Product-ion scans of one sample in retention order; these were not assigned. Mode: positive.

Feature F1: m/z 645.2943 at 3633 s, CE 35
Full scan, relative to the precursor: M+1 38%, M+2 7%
<peak_mz>299.263 448.209 490.225 522.249 523.321 595.261 601.268 613.322 614.321 627.244</peak_mz>
<i>2.2 2.1 4.2 7.7 2.6 2.0 3.4 100.0 31.9 2.5</i>

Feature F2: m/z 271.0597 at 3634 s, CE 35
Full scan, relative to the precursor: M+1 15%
<peak_mz>119.066 121.073 144.975 152.930 203.092 215.069 225.092 229.026 240.257 243.181</peak_mz>
<i>12.9 16.4 25.7 100.0 16.0 10.3 16.9 42.8 42.0 33.5</i>

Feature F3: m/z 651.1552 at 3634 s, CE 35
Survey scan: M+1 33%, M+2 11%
<peak_mz>271.109 272.159 433.101 475.179 519.185 520.148 565.118</peak_mz>
<i>100.0 12.8 4.7 4.2 65.6 12.9 6.0</i>

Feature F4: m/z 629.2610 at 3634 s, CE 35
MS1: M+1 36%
<peak_mz>299.157 585.322 610.573 611.404</peak_mz>
<i>5.1 100.0 5.7 48.5</i>

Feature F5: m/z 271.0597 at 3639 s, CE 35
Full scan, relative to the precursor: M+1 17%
<peak_mz>145.016 153.039 203.140 211.037 225.141 229.067 240.188 243.223 253.230 271.060</peak_mz>
<i>15.6 78.5 19.5 16.0 18.3 40.1 100.0 16.9 76.3 48.2</i>

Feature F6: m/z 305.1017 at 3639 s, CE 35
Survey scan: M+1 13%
<peak_mz>202.987</peak_mz>
<i>100.0</i>

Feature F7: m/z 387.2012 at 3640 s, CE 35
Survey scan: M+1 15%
<peak_mz>137.021 225.244 327.359 340.314 342.118 345.140 351.199 357.305 365.817 369.339</peak_mz>
<i>10.2 9.5 11.5 14.0 10.6 19.2 24.0 26.3 11.6 100.0</i>

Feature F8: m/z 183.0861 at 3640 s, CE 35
<peak_mz>69.044 99.052 110.996 123.142 128.960 141.959 146.977 164.988</peak_mz>
<i>4.0 2.8 3.2 2.8 9.9 25.2 60.3 100.0</i>

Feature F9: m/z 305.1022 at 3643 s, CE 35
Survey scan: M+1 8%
<peak_mz>202.993</peak_mz>
<i>100.0</i>

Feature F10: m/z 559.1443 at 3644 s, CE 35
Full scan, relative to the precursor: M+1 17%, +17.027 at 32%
<peak_mz>197.215 411.240 458.255 460.966 513.316 515.628 523.583 527.455 540.477 541.359</peak_mz>
<i>13.0 14.0 12.1 17.9 17.9 15.1 26.8 16.2 50.2 100.0</i>

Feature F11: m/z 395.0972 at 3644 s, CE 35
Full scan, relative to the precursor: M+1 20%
<peak_mz>119.003 126.987 146.950 164.948 231.109 253.300 291.133 335.303 377.323</peak_mz>
<i>5.6 2.5 100.0 5.5 6.1 2.7 9.0 4.9 24.4</i>

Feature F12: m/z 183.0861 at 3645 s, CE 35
<peak_mz>68.961 98.943 111.024 123.086 129.011 141.995 146.961 165.042</peak_mz>
<i>4.1 2.5 3.0 2.3 11.5 20.2 64.9 100.0</i>

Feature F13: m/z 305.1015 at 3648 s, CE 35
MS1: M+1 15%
<peak_mz>203.037</peak_mz>
<i>100.0</i>

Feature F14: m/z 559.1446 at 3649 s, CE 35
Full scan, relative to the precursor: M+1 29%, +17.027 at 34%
<peak_mz>289.132 293.153 399.219 412.231 429.003 485.003 523.320 540.561 541.375 549.136</peak_mz>
<i>17.6 24.1 17.7 25.9 16.1 29.5 31.8 69.6 100.0 31.4</i>

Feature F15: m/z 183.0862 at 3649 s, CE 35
<peak_mz>68.930 98.973 110.906 123.061 129.008 141.903 146.978 164.960</peak_mz>
<i>4.4 3.1 3.3 2.1 10.9 26.4 62.5 100.0</i>

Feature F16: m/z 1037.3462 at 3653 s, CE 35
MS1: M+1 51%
<peak_mz>519.170 561.074 597.176 615.133 633.258 734.727 845.267 863.252 881.238 1019.082</peak_mz>
<i>31.8 5.2 4.1 3.2 5.8 2.9 9.6 17.8 100.0 5.6</i>

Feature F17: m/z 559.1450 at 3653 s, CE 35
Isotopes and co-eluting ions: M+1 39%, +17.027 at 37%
<peak_mz>301.131 411.274 440.258 447.362 484.396 522.553 523.360 540.545 541.382 549.850</peak_mz>
<i>22.3 22.5 22.5 19.1 19.0 19.2 49.0 96.3 100.0 75.0</i>

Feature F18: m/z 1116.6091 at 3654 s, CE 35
<peak_mz>592.005 612.714 648.781 691.091 705.045 746.462 1018.744 1028.328 1054.304 1098.198</peak_mz>
<i>50.8 20.2 33.9 23.4 100.0 22.2 63.9 29.8 19.3 19.9</i>

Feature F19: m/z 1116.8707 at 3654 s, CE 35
<peak_mz>583.007 591.935 648.253 649.080 695.849 696.678 705.179 859.565 1018.810 1093.914</peak_mz>
<i>18.7 28.5 63.7 14.9 28.6 17.1 100.0 12.1 75.4 16.5</i>

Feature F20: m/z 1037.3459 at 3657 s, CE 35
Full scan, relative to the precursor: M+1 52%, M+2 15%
<peak_mz>519.207 561.219 579.225 596.767 615.190 633.158 827.119 845.162 863.226 881.203</peak_mz>
<i>36.9 2.4 3.7 2.7 2.6 6.0 3.8 8.8 18.7 100.0</i>

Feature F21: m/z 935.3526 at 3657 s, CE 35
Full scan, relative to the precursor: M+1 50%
<peak_mz>271.127 433.093 474.994 519.096 629.273 651.416 669.467 687.443 916.644 917.368</peak_mz>
<i>40.4 7.1 5.4 100.0 3.1 2.5 10.2 11.1 2.4 19.3</i>

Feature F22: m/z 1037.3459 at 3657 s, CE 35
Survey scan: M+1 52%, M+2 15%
<peak_mz>519.248 597.224 615.186 633.275 827.138 845.120 863.219 881.221 882.340 899.310</peak_mz>
<i>28.1 6.6 3.6 5.3 3.2 9.3 16.1 100.0 8.7 3.8</i>

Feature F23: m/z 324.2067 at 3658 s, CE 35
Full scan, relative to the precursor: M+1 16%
<peak_mz>212.079 268.158</peak_mz>
<i>2.7 100.0</i>

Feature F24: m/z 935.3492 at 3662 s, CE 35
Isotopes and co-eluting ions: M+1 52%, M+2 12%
<peak_mz>271.114 313.169 433.063 475.057 519.117 669.274 687.296 899.328 916.860 917.521</peak_mz>
<i>42.2 2.3 5.7 2.8 100.0 7.2 5.7 3.8 9.3 14.5</i>

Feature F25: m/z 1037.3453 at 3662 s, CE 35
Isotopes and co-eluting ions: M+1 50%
<peak_mz>519.119 561.155 597.231 615.008 633.101 809.212 845.094 863.202 881.255 899.185</peak_mz>
<i>17.9 2.7 6.0 3.1 5.9 2.2 8.0 16.2 100.0 3.4</i>

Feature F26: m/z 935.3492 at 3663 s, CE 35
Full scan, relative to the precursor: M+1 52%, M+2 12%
<peak_mz>271.050 272.133 433.163 519.193 520.162 669.217 687.268 688.328 917.238 918.378</peak_mz>
<i>47.8 3.6 9.2 100.0 12.0 6.0 5.7 2.6 16.2 5.8</i>

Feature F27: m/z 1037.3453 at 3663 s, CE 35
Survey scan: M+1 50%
<peak_mz>519.203 520.096 633.398 845.248 846.411 863.339 864.287 881.221 882.210 1019.508</peak_mz>
<i>29.8 4.3 4.2 8.2 2.8 19.0 3.1 100.0 23.4 4.5</i>

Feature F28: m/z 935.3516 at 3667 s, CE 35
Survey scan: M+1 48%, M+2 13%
<peak_mz>271.088 313.132 433.192 475.196 519.224 651.428 669.259 687.361 916.294 917.351</peak_mz>
<i>50.9 4.2 13.7 3.3 100.0 2.6 10.4 10.1 3.0 22.0</i>

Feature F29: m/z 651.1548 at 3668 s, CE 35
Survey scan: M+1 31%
<peak_mz>271.076 272.082 403.198 433.115 475.221 519.147 520.223 565.100 633.313</peak_mz>
<i>100.0 13.8 2.2 3.8 3.2 59.7 13.8 5.9 3.8</i>

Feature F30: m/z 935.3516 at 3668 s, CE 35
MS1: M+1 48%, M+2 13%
<peak_mz>271.083 272.097 432.954 519.191 520.236 669.352 670.266 687.470 917.312 918.288</peak_mz>
<i>42.5 3.5 7.5 100.0 12.4 4.7 2.6 5.7 22.0 6.0</i>

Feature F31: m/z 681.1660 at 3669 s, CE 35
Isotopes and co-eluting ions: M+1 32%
<peak_mz>258.066 286.146 301.193 433.075 463.154 505.159 549.152 595.078 662.374 663.281</peak_mz>
<i>3.3 8.2 100.0 2.3 4.9 2.8 49.1 7.1 3.4 3.1</i>

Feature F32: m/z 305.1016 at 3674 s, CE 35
<peak_mz>203.003</peak_mz>
<i>100.0</i>

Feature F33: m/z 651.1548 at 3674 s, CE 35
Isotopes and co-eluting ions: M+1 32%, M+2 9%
<peak_mz>271.059 272.076 433.113 475.170 519.177 520.242 565.118 566.134 633.219</peak_mz>
<i>100.0 14.7 4.6 3.8 65.3 11.9 6.0 2.1 3.2</i>

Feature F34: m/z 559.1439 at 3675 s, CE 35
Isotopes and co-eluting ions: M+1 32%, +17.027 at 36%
<peak_mz>281.346 315.283 379.294 496.204 523.301 537.507 540.331 541.433 542.599 549.783</peak_mz>
<i>14.2 15.2 21.3 18.7 26.5 14.9 60.2 100.0 22.1 14.6</i>

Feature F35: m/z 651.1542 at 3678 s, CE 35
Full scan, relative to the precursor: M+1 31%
<peak_mz>271.090 403.271 433.169 475.228 519.123 565.107 633.356</peak_mz>
<i>100.0 2.2 5.7 2.9 56.4 4.3 2.8</i>

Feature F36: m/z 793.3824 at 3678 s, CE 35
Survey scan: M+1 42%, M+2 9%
<peak_mz>307.384 335.360 341.359 349.225 359.324 391.264 415.394 433.367 451.288 469.304</peak_mz>
<i>45.3 21.5 36.9 22.3 40.2 25.7 59.3 54.4 100.0 50.0</i>

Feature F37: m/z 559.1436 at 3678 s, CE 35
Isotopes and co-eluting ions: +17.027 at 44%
<peak_mz>283.140 379.317 402.296 496.432 521.768 537.276 537.964 540.383 541.342 550.185</peak_mz>
<i>16.4 41.3 16.4 20.7 18.0 17.3 18.8 66.3 100.0 19.4</i>

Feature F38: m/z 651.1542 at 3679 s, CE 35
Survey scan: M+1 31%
<peak_mz>271.087 272.063 403.192 433.096 475.152 519.139 520.200 565.064 633.237</peak_mz>
<i>100.0 13.4 2.3 4.2 3.8 67.8 13.6 6.3 2.9</i>

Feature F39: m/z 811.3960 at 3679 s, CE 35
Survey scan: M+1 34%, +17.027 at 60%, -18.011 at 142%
<peak_mz>301.112 545.324 551.327 608.302 691.247 709.195 767.405 786.917 792.511 793.174</peak_mz>
<i>45.8 52.6 24.6 24.8 34.1 25.6 24.5 46.7 54.2 100.0</i>

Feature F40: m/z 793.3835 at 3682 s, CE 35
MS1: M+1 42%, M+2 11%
<peak_mz>307.314 323.372 341.250 349.366 391.293 415.329 433.367 451.377 469.322 631.384</peak_mz>
<i>94.2 32.1 42.7 25.5 36.0 73.5 74.9 100.0 61.9 20.7</i>

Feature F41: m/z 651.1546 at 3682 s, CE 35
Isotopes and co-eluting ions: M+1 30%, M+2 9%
<peak_mz>271.090 433.178 475.294 519.220 565.114 632.246 633.246</peak_mz>
<i>100.0 5.0 3.0 57.3 5.0 2.4 2.7</i>

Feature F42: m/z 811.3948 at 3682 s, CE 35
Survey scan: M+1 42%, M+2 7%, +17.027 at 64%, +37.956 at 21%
<peak_mz>286.204 562.968 663.796 729.787 750.870 765.359 779.615 784.468 792.732 793.582</peak_mz>
<i>32.1 31.5 51.1 82.7 31.5 29.2 100.0 57.9 53.5 55.5</i>

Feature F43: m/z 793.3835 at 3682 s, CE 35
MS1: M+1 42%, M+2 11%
<peak_mz>307.383 341.313 415.445 416.466 433.358 434.468 451.291 452.304 469.301 776.015</peak_mz>
<i>66.5 21.5 32.4 20.9 50.6 41.8 100.0 43.9 42.8 22.9</i>

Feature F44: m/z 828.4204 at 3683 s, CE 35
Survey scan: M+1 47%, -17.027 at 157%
<peak_mz>483.536 489.305 615.431 616.518 666.352 750.558 754.903 779.615 793.300 810.196</peak_mz>
<i>18.1 28.1 100.0 61.1 51.9 21.0 58.9 20.7 45.1 86.5</i>

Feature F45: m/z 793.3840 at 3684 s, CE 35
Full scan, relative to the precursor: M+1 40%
<peak_mz>307.364 323.218 341.295 349.280 359.209 415.349 433.412 451.343 469.363 613.342</peak_mz>
<i>54.3 26.9 24.5 30.3 22.2 83.4 52.2 100.0 50.5 22.9</i>

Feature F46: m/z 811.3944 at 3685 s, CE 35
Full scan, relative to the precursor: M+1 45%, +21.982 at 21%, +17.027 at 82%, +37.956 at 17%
<peak_mz>326.074 429.416 609.972 614.552 749.191 760.500 766.456 767.654 792.367 793.550</peak_mz>
<i>29.8 23.6 23.2 23.5 25.1 55.2 28.8 40.6 24.4 100.0</i>

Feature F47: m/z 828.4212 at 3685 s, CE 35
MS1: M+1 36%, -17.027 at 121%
<peak_mz>615.314 616.202 644.667 655.499 697.011 783.974 791.662 792.748 795.952 810.491</peak_mz>
<i>100.0 22.9 45.1 24.0 26.2 22.3 23.4 21.6 34.0 31.0</i>

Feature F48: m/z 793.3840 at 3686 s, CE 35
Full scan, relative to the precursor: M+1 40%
<peak_mz>307.333 349.375 391.293 415.504 433.383 434.484 451.253 452.311 469.386 470.299</peak_mz>
<i>62.4 35.1 21.4 66.1 61.7 32.5 100.0 30.0 58.0 22.9</i>

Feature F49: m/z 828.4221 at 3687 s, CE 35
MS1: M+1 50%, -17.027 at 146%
<peak_mz>495.661 589.431 615.579 705.372 784.368 789.849 791.709 793.515 796.355 810.414</peak_mz>
<i>30.7 32.8 100.0 26.0 34.1 55.0 28.9 43.8 42.7 79.3</i>

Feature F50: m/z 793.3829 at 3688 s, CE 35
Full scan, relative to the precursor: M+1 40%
<peak_mz>307.356 349.386 415.418 416.419 433.300 434.379 451.290 469.402 470.295 776.508</peak_mz>
<i>53.3 35.1 35.3 35.4 64.2 31.1 100.0 51.0 25.7 22.8</i>

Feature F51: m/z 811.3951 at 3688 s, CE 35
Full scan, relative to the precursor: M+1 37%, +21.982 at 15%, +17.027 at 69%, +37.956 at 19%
<peak_mz>397.342 476.659 496.518 660.448 684.574 724.618 766.156 793.177 793.838 794.583</peak_mz>
<i>56.2 73.6 99.1 58.5 66.7 57.1 100.0 81.1 89.4 64.2</i>

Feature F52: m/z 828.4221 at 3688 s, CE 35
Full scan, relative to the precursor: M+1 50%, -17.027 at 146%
<peak_mz>271.024 300.978 425.914 449.262 616.262 695.161 697.147 741.930 793.569 811.242</peak_mz>
<i>56.7 51.3 32.9 95.3 67.3 36.4 74.7 33.0 28.5 100.0</i>

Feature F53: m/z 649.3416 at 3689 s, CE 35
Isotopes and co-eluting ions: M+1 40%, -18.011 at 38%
<peak_mz>271.217 401.381 425.391 450.900 616.488 617.273 619.580 630.552 631.395 640.705</peak_mz>
<i>31.7 26.6 24.5 29.0 67.8 38.5 32.8 57.1 100.0 54.4</i>

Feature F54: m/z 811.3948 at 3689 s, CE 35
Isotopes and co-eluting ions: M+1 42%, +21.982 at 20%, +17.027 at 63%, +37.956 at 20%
<peak_mz>585.177 716.169 740.962 747.172 752.349 766.755 778.067 793.632 794.353 795.415</peak_mz>
<i>96.3 95.7 99.2 70.6 78.2 85.4 99.3 100.0 75.9 66.0</i>

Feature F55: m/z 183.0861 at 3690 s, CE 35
<peak_mz>69.006 98.968 110.983 123.063 128.979 141.837 146.961 164.959</peak_mz>
<i>3.1 2.5 2.9 2.8 10.3 21.2 58.0 100.0</i>

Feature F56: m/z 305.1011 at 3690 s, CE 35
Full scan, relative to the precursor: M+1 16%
<peak_mz>203.015</peak_mz>
<i>100.0</i>

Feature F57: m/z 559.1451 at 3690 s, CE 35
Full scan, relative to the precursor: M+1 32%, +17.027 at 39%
<peak_mz>369.402 400.298 482.000 488.446 523.537 527.185 530.566 534.455 540.733 541.482</peak_mz>
<i>18.6 21.1 20.2 20.2 21.1 21.4 18.5 18.9 67.0 100.0</i>

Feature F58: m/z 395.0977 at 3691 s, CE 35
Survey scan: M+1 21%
<peak_mz>118.928 126.905 146.964 165.029 167.033 231.089 253.310 291.134 335.297 377.322</peak_mz>
<i>5.3 4.3 100.0 7.2 3.8 2.8 4.0 14.9 3.0 24.1</i>

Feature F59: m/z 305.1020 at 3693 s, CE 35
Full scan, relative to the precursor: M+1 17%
<peak_mz>203.026</peak_mz>
<i>100.0</i>

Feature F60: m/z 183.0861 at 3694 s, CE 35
<peak_mz>68.893 98.860 110.971 123.071 128.967 141.873 146.996 164.982</peak_mz>
<i>4.3 3.1 2.9 2.4 10.7 22.4 60.3 100.0</i>

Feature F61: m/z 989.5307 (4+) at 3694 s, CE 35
<peak_mz>804.271 860.475 906.193 909.907 1069.411 1118.966 1175.009 1203.771 1204.568 1359.049</peak_mz>
<i>18.7 18.7 41.2 24.0 100.0 63.9 19.8 54.9 31.3 21.2</i>

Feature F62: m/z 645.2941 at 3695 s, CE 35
<peak_mz>448.203 460.225 480.196 492.284 522.235 523.272 595.080 613.214 626.443 627.458</peak_mz>
<i>3.1 4.7 4.7 21.7 5.4 3.3 3.9 100.0 3.7 4.7</i>

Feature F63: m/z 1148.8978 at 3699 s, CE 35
<peak_mz>714.106 770.602 814.591 867.439 869.221 876.538 904.984 926.000 961.525 1026.766</peak_mz>
<i>21.8 44.8 20.8 30.4 21.0 76.3 19.4 71.7 100.0 25.0</i>

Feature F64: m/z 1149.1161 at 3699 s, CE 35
<peak_mz>687.488 762.004 770.458 820.199 827.127 876.699 905.094 912.094 926.148 961.751</peak_mz>
<i>26.7 25.1 33.6 15.4 43.6 82.1 24.8 28.0 85.4 100.0</i>

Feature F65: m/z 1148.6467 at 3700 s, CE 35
<peak_mz>475.185 806.211 827.170 848.605 877.021 896.577 925.816 955.822 961.653 1130.406</peak_mz>
<i>37.1 41.6 100.0 51.8 41.5 40.3 59.2 48.7 80.7 42.1</i>

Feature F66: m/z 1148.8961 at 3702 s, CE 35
<peak_mz>678.292 770.491 818.093 826.933 876.530 925.922 961.542 962.453 1080.840 1112.595</peak_mz>
<i>39.7 44.0 28.8 72.9 35.3 100.0 84.2 39.1 23.5 23.8</i>

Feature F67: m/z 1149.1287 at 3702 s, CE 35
<peak_mz>770.599 820.034 827.013 876.610 877.257 905.272 912.505 926.115 961.619 962.459</peak_mz>
<i>42.5 15.2 27.1 88.8 16.5 30.4 17.5 77.6 100.0 15.1</i>

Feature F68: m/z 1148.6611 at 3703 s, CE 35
<peak_mz>770.604 784.329 876.769 961.702 972.291 985.703 990.299 1074.434 1128.838 1130.774</peak_mz>
<i>52.6 42.7 100.0 64.7 67.7 41.7 40.1 39.1 41.3 47.8</i>

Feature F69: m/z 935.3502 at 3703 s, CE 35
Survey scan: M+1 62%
<peak_mz>271.115 313.133 433.290 519.125 633.455 651.196 669.015 687.477 849.196 917.294</peak_mz>
<i>49.2 3.9 6.9 100.0 2.4 4.1 4.7 14.4 3.5 32.1</i>

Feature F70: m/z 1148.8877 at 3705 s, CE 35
<peak_mz>687.408 761.729 770.391 813.492 827.079 828.009 876.445 926.002 952.527 961.476</peak_mz>
<i>22.2 32.6 34.7 20.6 68.2 25.5 58.2 85.9 25.0 100.0</i>

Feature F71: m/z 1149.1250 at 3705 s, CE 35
<peak_mz>770.626 826.878 867.607 876.511 877.185 904.705 911.981 926.088 961.716 962.386</peak_mz>
<i>23.9 33.6 29.6 66.4 16.7 18.8 22.8 80.3 100.0 37.3</i>

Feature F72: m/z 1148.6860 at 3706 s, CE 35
<peak_mz>770.722 818.087 827.064 856.048 870.419 877.197 917.664 925.991 961.873 1130.822</peak_mz>
<i>44.5 60.0 100.0 39.1 40.3 84.5 39.1 87.2 84.3 41.7</i>

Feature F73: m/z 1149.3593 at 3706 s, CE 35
<peak_mz>770.750 820.567 826.962 827.631 876.410 877.064 905.496 926.132 961.780 962.712</peak_mz>
<i>12.9 19.6 18.6 25.6 26.3 34.9 11.7 53.9 100.0 15.7</i>

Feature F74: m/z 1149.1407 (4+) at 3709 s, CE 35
<peak_mz>876.582 925.980 961.619 1335.315 1336.169 1370.940 1420.349 1421.009 1470.540 1526.774</peak_mz>
<i>32.3 21.2 46.8 100.0 73.0 45.8 24.7 24.2 20.2 21.1</i>

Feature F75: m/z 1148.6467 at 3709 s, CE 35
<peak_mz>812.039 827.316 861.247 869.256 876.634 905.290 926.212 961.614 986.538 1083.851</peak_mz>
<i>38.6 81.2 43.1 37.9 76.0 61.6 100.0 60.7 37.1 64.3</i>

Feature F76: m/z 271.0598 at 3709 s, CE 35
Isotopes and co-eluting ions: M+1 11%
<peak_mz>120.965 145.090 152.960 203.118 215.032 225.125 228.997 229.962 243.185 253.115</peak_mz>
<i>9.4 8.3 72.0 23.1 10.8 21.0 28.7 11.2 17.3 100.0</i>

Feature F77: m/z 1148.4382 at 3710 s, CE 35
<peak_mz>689.155 799.453 877.343 911.747 961.671 996.361 1046.157 1104.577 1119.689 1129.841</peak_mz>
<i>100.0 46.2 60.1 51.2 93.6 72.5 88.7 49.1 42.6 61.3</i>

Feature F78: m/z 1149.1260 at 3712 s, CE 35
<peak_mz>687.704 761.534 770.701 826.872 876.552 877.177 905.056 912.375 926.290 961.812</peak_mz>
<i>15.7 13.9 15.0 23.9 42.3 35.4 18.8 16.0 69.2 100.0</i>

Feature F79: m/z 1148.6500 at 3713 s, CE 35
<peak_mz>622.439 809.576 820.504 827.011 876.628 904.981 926.239 1112.467 1121.716 1130.826</peak_mz>
<i>29.5 31.3 24.0 100.0 51.4 27.2 34.1 47.7 33.7 25.9</i>

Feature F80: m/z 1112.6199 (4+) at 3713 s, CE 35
<peak_mz>591.715 639.566 648.507 649.151 704.978 1013.336 1364.804 1408.865 1519.307 1520.228</peak_mz>
<i>6.7 9.6 8.6 7.3 14.2 14.9 17.2 9.0 100.0 7.9</i>

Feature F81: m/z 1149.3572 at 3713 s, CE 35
<peak_mz>770.664 819.965 827.251 876.567 877.343 905.240 912.341 926.239 961.499 962.223</peak_mz>
<i>42.0 23.4 62.9 66.4 26.3 34.1 21.5 100.0 66.0 66.6</i>

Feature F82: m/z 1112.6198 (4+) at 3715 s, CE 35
<peak_mz>592.162 648.303 705.002 859.662 1013.340 1081.641 1364.842 1408.971 1519.219 1519.940</peak_mz>
<i>9.7 6.9 26.7 8.4 13.6 14.3 21.4 18.3 100.0 10.6</i>

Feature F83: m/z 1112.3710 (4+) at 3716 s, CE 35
<peak_mz>592.530 704.995 1008.603 1012.867 1094.867 1409.009 1502.992 1510.148 1518.599 1575.653</peak_mz>
<i>32.4 41.7 27.5 60.7 24.8 52.1 55.6 14.4 100.0 18.2</i>

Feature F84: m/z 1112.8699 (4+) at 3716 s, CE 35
<peak_mz>591.937 648.547 696.307 704.893 705.709 1013.743 1365.070 1408.988 1519.608 1520.476</peak_mz>
<i>6.3 7.9 9.2 24.8 11.8 19.8 9.4 14.2 100.0 19.8</i>

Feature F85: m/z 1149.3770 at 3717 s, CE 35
<peak_mz>770.452 820.336 827.262 867.708 876.626 877.286 926.210 939.417 952.695 961.777</peak_mz>
<i>26.9 21.5 66.3 17.5 62.9 24.5 71.1 20.2 17.8 100.0</i>

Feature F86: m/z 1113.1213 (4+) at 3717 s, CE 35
<peak_mz>648.352 704.889 705.629 1013.469 1014.226 1365.269 1408.757 1519.725 1520.622 1576.580</peak_mz>
<i>6.3 19.3 9.9 14.2 8.4 12.9 8.8 100.0 35.0 4.4</i>

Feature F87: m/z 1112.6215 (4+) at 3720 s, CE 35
<peak_mz>592.023 704.761 1012.917 1036.244 1364.760 1408.865 1518.624 1519.439 1520.293 1575.953</peak_mz>
<i>10.8 14.7 24.0 9.4 12.4 19.7 59.1 100.0 11.9 11.6</i>

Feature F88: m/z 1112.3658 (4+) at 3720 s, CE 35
<peak_mz>626.057 705.004 933.833 1013.279 1084.490 1094.529 1100.002 1518.236 1519.150 1520.761</peak_mz>
<i>100.0 35.5 53.2 70.1 67.6 51.2 69.8 66.3 76.6 59.3</i>

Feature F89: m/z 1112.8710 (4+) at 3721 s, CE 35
<peak_mz>591.966 639.604 648.456 705.248 860.082 1013.709 1365.114 1519.724 1520.475 1576.397</peak_mz>
<i>7.6 8.9 9.9 35.8 6.2 17.7 11.1 100.0 46.9 6.6</i>

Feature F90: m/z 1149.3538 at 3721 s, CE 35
<peak_mz>770.698 820.318 827.155 869.721 876.544 877.270 905.341 912.030 926.226 961.795</peak_mz>
<i>23.7 10.3 34.8 10.0 30.8 22.4 14.5 11.7 50.5 100.0</i>

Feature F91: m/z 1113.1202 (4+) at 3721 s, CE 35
<peak_mz>639.586 648.623 705.151 1013.620 1365.179 1408.863 1519.070 1519.879 1520.692 1576.263</peak_mz>
<i>5.1 15.5 29.5 19.5 10.1 7.4 5.2 100.0 37.8 4.3</i>

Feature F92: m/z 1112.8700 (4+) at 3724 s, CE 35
<peak_mz>592.255 648.516 705.081 1013.320 1014.019 1365.207 1408.955 1519.362 1520.199 1576.539</peak_mz>
<i>7.6 12.9 28.8 6.7 20.8 15.9 6.7 28.3 100.0 9.0</i>

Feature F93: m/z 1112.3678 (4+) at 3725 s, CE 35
<peak_mz>591.853 933.392 935.424 964.593 965.526 1012.903 1063.750 1081.152 1182.697 1518.539</peak_mz>
<i>32.4 14.0 16.2 15.5 21.6 57.8 19.3 14.4 15.4 100.0</i>

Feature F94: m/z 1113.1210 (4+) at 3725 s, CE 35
<peak_mz>648.352 649.161 705.127 859.946 1013.734 1365.450 1408.786 1409.944 1519.883 1520.645</peak_mz>
<i>10.4 11.0 35.0 6.5 26.2 21.9 8.5 8.5 100.0 75.1</i>

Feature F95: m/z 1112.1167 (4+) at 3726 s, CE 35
<peak_mz>536.605 709.450 796.419 867.545 927.082 1012.718 1075.503 1088.549 1198.051 1869.944</peak_mz>
<i>15.1 15.5 36.5 35.1 44.0 100.0 38.8 28.0 24.8 17.7</i>

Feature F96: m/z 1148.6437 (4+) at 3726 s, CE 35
<peak_mz>827.214 876.696 926.307 961.757 1335.152 1336.093 1371.199 1420.698 1421.487 1470.166</peak_mz>
<i>19.0 21.0 26.2 43.6 25.0 100.0 44.7 41.7 20.3 17.8</i>

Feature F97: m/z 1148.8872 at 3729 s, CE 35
<peak_mz>691.613 717.854 820.005 827.097 876.497 905.088 912.180 917.179 925.881 961.685</peak_mz>
<i>37.1 30.4 31.4 44.4 40.1 51.6 89.2 51.5 32.7 100.0</i>

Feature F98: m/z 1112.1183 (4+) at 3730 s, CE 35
<peak_mz>663.314 691.113 969.178 977.248 1007.094 1028.414 1055.026 1063.305 1093.571 1363.794</peak_mz>
<i>16.3 23.4 80.1 18.6 32.3 45.8 40.4 28.9 54.6 100.0</i>

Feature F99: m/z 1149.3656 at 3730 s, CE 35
<peak_mz>770.369 827.235 876.474 877.095 905.462 912.793 926.347 927.239 961.507 962.338</peak_mz>
<i>35.0 58.7 24.3 68.5 19.4 18.7 88.2 19.3 76.2 100.0</i>

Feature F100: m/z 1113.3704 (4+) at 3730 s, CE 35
<peak_mz>648.632 705.231 706.052 1014.121 1365.604 1409.899 1519.344 1519.948 1520.631 1521.542</peak_mz>
<i>15.7 36.0 9.3 25.6 16.8 8.2 14.0 59.7 100.0 17.7</i>

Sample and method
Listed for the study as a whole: Petroselinum crispum, blank sample
Instrument: LTQ-FT (Thermo Fisher Scientific)
This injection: treatment: cultivation shelf grown, 34S labeled; cultivar: Paramount; tissue: shoot; organism: Petroselinum crispum
Title: LC-MS analysis of parsley
